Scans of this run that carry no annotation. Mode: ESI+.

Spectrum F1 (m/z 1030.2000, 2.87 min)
Product m/z: 525.0876 526.0896 526.1138 527.0837 528.0902 529.0895
RA: 36.8 31.8 5.2 100.0 35.7 10.2

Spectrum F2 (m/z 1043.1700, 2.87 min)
Product m/z: 541.0591 542.0657 543.0593
RA: 100.0 12.9 7.4

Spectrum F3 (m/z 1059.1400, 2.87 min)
Product m/z: 229.0707 341.0631 352.1363 495.9883 496.0058 513.6232 556.0211 557.0253 557.1439 558.0193 559.0120 559.0310 593.3398 870.3447 929.1691 1042.1655 1059.1284
RA: 2.1 4.6 2.1 4.6 3.3 3.1 39.8 100.0 3.9 41.1 6.4 12.5 2.3 2.1 2.3 2.1 16.9

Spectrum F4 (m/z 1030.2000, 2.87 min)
Product m/z: 525.0881 526.0915 527.0846 528.0709 528.0888 529.0696
RA: 35.0 24.3 100.0 10.4 27.3 6.8

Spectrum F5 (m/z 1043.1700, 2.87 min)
Product m/z: 541.0564 542.0598 543.0618
RA: 100.0 16.8 5.0

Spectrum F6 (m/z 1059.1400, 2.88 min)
Product m/z: 237.0157 341.0432 343.0602 497.0141 497.9835 503.2497 504.0956 505.1082 556.0201 557.0266 558.0195 558.9986 559.0201 559.0472 562.7083 663.2760 786.3795 794.1092 948.2075 960.2977 1038.2612 1059.1292
RA: 2.0 2.0 2.5 3.8 7.5 7.9 2.2 2.9 78.4 100.0 57.6 2.1 11.9 8.3 3.7 2.1 2.3 2.2 2.1 2.3 3.9 28.7

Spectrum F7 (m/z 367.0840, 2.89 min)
Product m/z: 83.0487 90.0546 96.0708 112.9919 121.0360 128.0677 128.0779 130.0500 130.0607 143.0360 144.0557 149.0245 150.1343 156.0665 166.1284 174.1351 186.0557 186.0674 187.0668 202.0709 214.0529 219.0972 232.1028 240.1786 250.2006 303.1842 314.0407 349.1685
RA: 12.6 36.3 12.3 11.7 14.4 58.7 45.5 36.2 13.2 12.3 18.9 87.2 18.0 100.0 13.5 13.5 66.0 11.7 18.0 16.3 13.5 12.9 12.0 13.8 19.5 18.0 16.8 12.0

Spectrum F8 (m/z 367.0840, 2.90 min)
Product m/z: 84.0467 110.0669 120.0873 127.0942 128.0702 130.0410 130.0490 136.0076 149.0221 149.0293 150.0280 154.0682 156.0667 157.0743 175.0767 186.0559 186.0694 189.0937 191.0727 195.0575 202.0771 214.0631 217.0607 250.1369 252.1138 258.1509 274.1074 279.1029
RA: 45.8 14.8 13.3 10.0 26.6 9.1 16.7 9.6 44.5 9.4 10.9 9.6 100.0 10.9 14.2 32.5 16.1 9.1 10.0 8.1 21.1 13.1 9.6 8.1 8.7 9.8 8.1 25.9

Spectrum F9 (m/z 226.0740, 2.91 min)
Product m/z: 65.9942 71.0537 79.9908 79.9981 92.0267 93.9876 96.0895 96.9680 101.0223 101.0296 109.0811 115.0967 121.1052 125.0676 127.0965 136.9400 145.0125 145.0263 147.0470 148.8781 152.1036 153.9953 160.0877 164.0192 164.0709 170.0709 175.1077 180.0735
RA: 16.1 3.1 36.3 17.8 15.9 100.0 4.5 3.9 13.6 6.3 4.3 3.3 5.2 5.7 2.9 3.6 10.8 4.5 2.8 2.9 3.7 3.5 4.8 4.5 3.2 3.2 3.8 3.3

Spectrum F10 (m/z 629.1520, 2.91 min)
Product m/z: 72.0836 118.0919 169.0566 248.0715 250.0264 263.1051 283.0108 323.1059 331.1133 353.1616 382.1866 411.1460 438.1446 453.1383 454.1640 467.1010 467.1135 468.1002 470.2020 479.0785 495.0928 495.1409 504.1888 532.1390 585.1804 610.2649 611.3386 614.3359
RA: 12.8 18.1 15.9 12.3 25.6 12.3 19.8 12.3 12.3 22.5 16.7 17.6 13.2 100.0 17.6 14.2 24.3 13.7 16.3 14.5 15.4 18.5 29.1 16.3 18.5 13.2 25.6 11.9

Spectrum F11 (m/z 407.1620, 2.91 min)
Product m/z: 74.0244 125.0604 126.0590 137.0709 152.0514 155.1285 157.0712 159.0758 174.0420 206.0044 207.0756 208.1003 215.0592 223.0408 238.1170 245.0604 245.1521 249.1372 265.0658 269.0858 277.2929 279.1409 310.1807 321.1224 371.1850 389.1999 389.2107 390.1920
RA: 35.5 72.9 32.8 37.4 38.3 31.9 27.3 53.8 34.6 31.9 41.9 35.3 35.5 37.4 32.8 39.2 29.2 31.0 41.0 30.1 49.2 56.5 30.1 30.1 47.4 100.0 42.9 59.3

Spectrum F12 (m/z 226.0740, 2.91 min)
Product m/z: 79.0607 79.9894 79.9952 84.0436 92.0265 93.9891 106.0683 107.0563 112.0459 118.0057 121.0939 122.1025 124.0393 124.1126 131.0780 136.0501 145.0109 149.0267 153.9974 162.0547 163.0840 180.1008 180.1120 182.0594 190.1228 191.0260 208.1458 212.1082
RA: 15.9 20.2 13.1 4.6 10.8 100.0 4.0 3.2 3.1 5.3 4.5 12.6 3.3 4.0 3.1 6.3 19.5 9.5 4.4 4.2 4.4 3.5 3.8 4.6 4.6 3.8 3.6 3.8

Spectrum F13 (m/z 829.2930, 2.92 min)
Product m/z: 211.1166 273.0952 274.1008 274.1117 376.1170 531.6974 536.1960 579.1907 580.1948 671.1602 798.8658
RA: 2.1 87.2 7.5 2.5 2.1 2.3 4.0 100.0 39.5 2.1 2.3

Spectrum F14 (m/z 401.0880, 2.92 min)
Product m/z: 99.0543 115.0914 130.0951 134.0491 142.0907 147.0769 148.9950 159.0561 159.0659 162.0199 175.0571 184.0989 199.1586 201.0687 202.0735 217.1072 243.1245 282.1201 284.0451 302.0627 303.1262 303.1395 303.1613 324.1613 338.1812 355.2111 371.1731 383.1381
RA: 12.4 12.1 11.8 12.1 16.6 13.0 11.5 11.5 28.0 11.2 22.6 44.9 11.2 10.9 30.4 12.1 20.8 15.1 11.8 22.9 18.9 100.0 33.2 21.1 12.4 11.2 12.1 12.7

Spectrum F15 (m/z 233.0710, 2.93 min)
Product m/z: 68.9976 71.0102 71.0164 93.0590 99.0080 99.0159 100.0123 103.0538 106.0644 121.0747 121.0924 134.0979 134.1044 138.0895 144.0802 146.0869 152.0673 152.0755 157.0532 160.0352 160.0461 205.1823 216.0992 216.1164
RA: 2.0 2.2 5.9 3.2 100.0 15.1 4.5 4.7 5.0 2.9 2.8 3.0 2.7 3.2 2.6 2.4 13.8 33.5 10.4 3.8 4.9 2.5 2.6 4.2

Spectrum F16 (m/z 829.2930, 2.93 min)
Product m/z: 93.0668 190.0626 210.0763 256.1323 273.0951 273.1103 273.1504 274.0700 274.0827 274.0980 344.1107 396.0238 423.0858 467.0562 472.2044 498.1504 527.2015 579.1921 580.2002 580.2222 581.1717 617.1770 675.5096 712.6635 747.2249 747.8229 767.1951 820.8511
RA: 2.4 3.0 2.2 4.3 35.8 6.7 2.7 4.0 5.1 3.4 2.1 2.8 3.4 3.0 2.5 4.2 2.4 100.0 11.7 8.2 2.4 2.6 2.4 2.2 3.4 3.7 3.5 2.4

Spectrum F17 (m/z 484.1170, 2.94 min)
Product m/z: 121.0671 130.0625 147.0879 157.1388 164.0314 182.0504 202.0776 207.0833 208.0130 234.0620 268.0920 291.1232 296.0957 300.0856 304.0989 316.0387 318.1163 320.2192 324.0747 356.0756 358.1112 358.1312 359.1102 370.0932 399.0850 423.2100 439.0473 466.2143
RA: 7.7 7.9 9.4 8.2 7.9 15.6 8.9 8.2 15.8 7.4 9.6 8.9 8.5 8.9 9.1 9.4 10.1 7.4 17.8 8.2 100.0 48.0 10.6 10.6 7.9 7.9 8.6 20.9

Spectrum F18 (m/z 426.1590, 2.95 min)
Product m/z: 104.1050 104.1118 150.0781 151.0433 151.0801 174.1595 183.0487 184.0710 184.0784 185.0788 202.0715 204.0117 222.1508 231.0247 236.1461 248.1300 260.1253 264.1280 293.1330 295.1156 306.1749 320.1874 338.1917 359.0971 381.1428 391.0560 408.2014 409.2031
RA: 15.6 26.4 100.0 5.3 7.4 5.1 5.7 12.2 31.6 7.0 11.6 6.0 4.6 6.9 7.4 5.9 17.0 4.6 5.0 5.0 4.3 5.2 8.8 8.1 6.3 6.5 5.4 6.5

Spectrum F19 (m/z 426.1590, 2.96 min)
Product m/z: 104.1086 104.1149 123.0846 130.0564 150.0792 151.0429 156.0649 158.0531 173.0530 175.1172 182.0801 184.0701 184.0768 189.1042 202.0777 207.1605 209.0952 209.1597 213.1359 224.0391 253.1063 295.1231 301.0901 339.0276 349.1707 366.2154 387.0265 426.1602
RA: 14.8 3.7 3.7 4.0 100.0 7.9 5.7 5.7 3.4 3.6 6.1 13.7 9.9 3.4 5.0 3.3 3.5 3.6 3.6 3.4 3.6 8.3 5.7 3.4 4.0 3.7 5.7 6.6

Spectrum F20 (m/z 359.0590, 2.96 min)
Product m/z: 88.0371 105.0822 109.0043 114.0933 120.0738 122.0648 132.1030 139.0650 148.0353 148.1245 152.0692 152.0746 153.0759 156.1045 167.0337 176.0215 178.0388 181.1026 229.0667 240.1096 297.0969 301.0612 316.0704 317.0766 342.0760 342.1880 344.0697 345.0534
RA: 6.6 5.8 5.8 7.6 7.6 6.4 10.0 7.1 7.7 5.9 6.2 7.1 7.1 7.1 7.6 13.2 8.1 12.0 5.9 8.7 5.9 15.3 100.0 11.5 6.3 5.9 66.8 6.1

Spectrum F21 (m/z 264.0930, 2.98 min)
Product m/z: 93.0716 105.0699 111.0491 117.0714 120.0818 129.0695 129.0762 135.1010 145.1019 152.0655 159.1156 160.1170 162.0175 163.1014 165.0707 167.0862 168.0891 173.0566 176.1072 182.0818 183.0855 193.0633 201.0862 206.0609 208.1377 211.0777 229.0854 246.1716
RA: 3.9 6.0 3.9 4.3 5.8 11.8 12.1 6.3 6.8 13.2 3.8 5.1 4.1 4.9 13.1 100.0 13.6 4.0 4.3 10.3 4.5 6.9 4.2 4.5 5.8 21.9 4.3 4.9

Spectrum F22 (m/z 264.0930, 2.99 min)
Product m/z: 91.0541 107.0751 122.9267 123.0446 128.0640 129.0712 132.0834 132.0920 134.0975 135.1049 146.0986 147.0560 152.0651 158.0923 162.0921 165.0694 167.0858 168.0885 176.1042 179.0965 182.0584 182.0839 183.0760 188.1121 211.0714 211.0834 229.0896 246.1475
RA: 5.2 6.2 6.3 5.5 6.8 11.2 6.7 5.2 5.5 13.2 7.7 5.4 19.0 5.3 9.1 7.5 100.0 11.6 8.1 11.2 5.7 14.2 6.1 5.8 22.3 9.0 13.1 5.8

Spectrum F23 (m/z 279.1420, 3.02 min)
Product m/z: 72.0457 129.0689 134.0968 146.0646 173.0504 179.0949 201.0468 202.0518 202.0648
RA: 21.8 2.7 57.4 25.8 2.3 3.7 100.0 9.1 2.8

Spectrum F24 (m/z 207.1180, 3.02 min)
Product m/z: 80.0512 80.0638 84.9611 91.0560 98.9814 103.0559 107.0085 108.0435 108.0493 109.0528 109.0846 116.0644 117.0585 117.0730 119.0485 121.0274 121.0854 124.0796 125.0712 133.1009 146.0305 147.0790 148.0773 148.1126 165.0229 166.0879 173.1208 175.0989
RA: 3.8 3.3 100.0 5.4 5.4 7.8 4.2 46.1 32.4 12.3 4.0 3.8 5.2 6.8 4.4 4.2 4.0 3.5 3.8 3.4 4.7 3.8 4.0 5.1 8.2 5.2 4.1 4.5

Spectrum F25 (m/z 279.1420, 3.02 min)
Product m/z: 72.0436 72.0482 128.0613 134.0967 146.0626 146.0727 179.0958 201.0475 202.0506 202.0617 262.1430
RA: 15.2 4.9 2.2 77.7 17.8 3.2 12.0 100.0 11.1 2.1 2.2

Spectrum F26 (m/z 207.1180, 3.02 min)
Product m/z: 80.0515 84.9603 91.0552 108.0446 109.0493 118.0405 120.0568 120.0839 121.0306 124.9988 125.0812 126.0427 133.0313 133.0761 133.0924 136.0799 146.0405 147.1010 148.1143 150.0536 152.0670 160.0242 162.0256 165.0797 172.1217 176.0717 189.1050 193.0353
RA: 4.0 100.0 10.8 87.2 5.6 8.1 8.8 11.0 3.7 3.7 4.6 3.7 4.5 8.7 5.5 4.5 5.4 4.6 11.4 3.9 5.3 4.0 3.4 10.8 4.7 3.8 3.5 4.5

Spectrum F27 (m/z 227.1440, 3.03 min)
Product m/z: 55.0550 55.0584 83.0838 91.0587 97.9680 98.9689 100.1119 100.1204 100.9323 101.0614 101.1157 105.0747 110.0589 113.1073 128.1040 129.0704 130.0796 131.0862 133.0131 152.1213 153.0665 163.0390 168.0641 172.0795 181.0179 185.1154 201.0945 211.0835
RA: 3.1 3.3 4.6 4.5 4.5 2.8 100.0 19.1 4.2 4.0 3.5 4.6 3.0 2.8 3.9 2.9 3.0 5.6 3.9 3.8 5.7 2.7 7.2 2.8 3.4 2.8 3.7 4.2

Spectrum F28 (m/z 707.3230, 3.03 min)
Product m/z: 154.0578 198.1147 213.1177 213.1315 223.1526 227.1077 257.1263 306.0401 350.1660 375.1557 443.1879 463.2617 467.2221 478.2152 495.2218 501.1773 548.2327 561.7189 565.1307 602.7703 608.7964 646.3066 649.3332 661.6332 672.0895 672.2418 689.3308 691.1606
RA: 17.2 10.7 30.3 11.1 20.9 9.8 21.3 14.3 11.5 70.5 12.3 27.1 14.3 10.7 100.0 12.3 12.3 11.9 10.7 32.8 10.2 13.1 11.5 11.1 12.3 10.7 15.2 11.9

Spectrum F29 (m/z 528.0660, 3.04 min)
Product m/z: 86.0968 100.1140 112.0394 129.0688 156.0672 192.0575 194.0962 195.1080 203.1060 219.1018 262.1206 266.1388 300.1715 301.1138 341.0567 366.0274 395.0484 395.1457 406.0128 412.0670 413.0547 413.0684 431.1979 470.6988 483.2712 485.2444 510.0956 528.0739
RA: 14.2 15.7 15.2 19.8 34.4 15.2 20.3 26.3 17.7 26.3 15.2 27.9 22.8 16.7 20.8 17.2 26.8 17.7 34.4 18.2 47.6 60.2 19.8 27.4 34.4 19.8 14.7 100.0

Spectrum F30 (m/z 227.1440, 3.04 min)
Product m/z: 55.0550 55.9376 61.0607 67.0547 71.0444 83.0554 83.0920 84.0902 86.0978 91.0627 97.9745 100.0728 100.1121 100.1200 108.0822 111.0799 115.0502 117.9419 124.1116 141.9583 149.0923 157.0907 166.0787 181.0768 182.0583 190.9966 198.1186 209.1342
RA: 10.2 6.5 7.3 7.1 8.8 6.5 22.0 6.2 10.4 36.1 7.3 14.7 100.0 70.4 9.9 6.2 6.8 19.3 8.8 6.5 13.3 16.9 6.5 9.3 7.1 6.8 8.2 7.3

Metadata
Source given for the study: cover crops
Preparation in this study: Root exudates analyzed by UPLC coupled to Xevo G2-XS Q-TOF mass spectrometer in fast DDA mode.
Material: root exudate
Project: CoverCrop RootExudates LCMS/MS DDA
Accession: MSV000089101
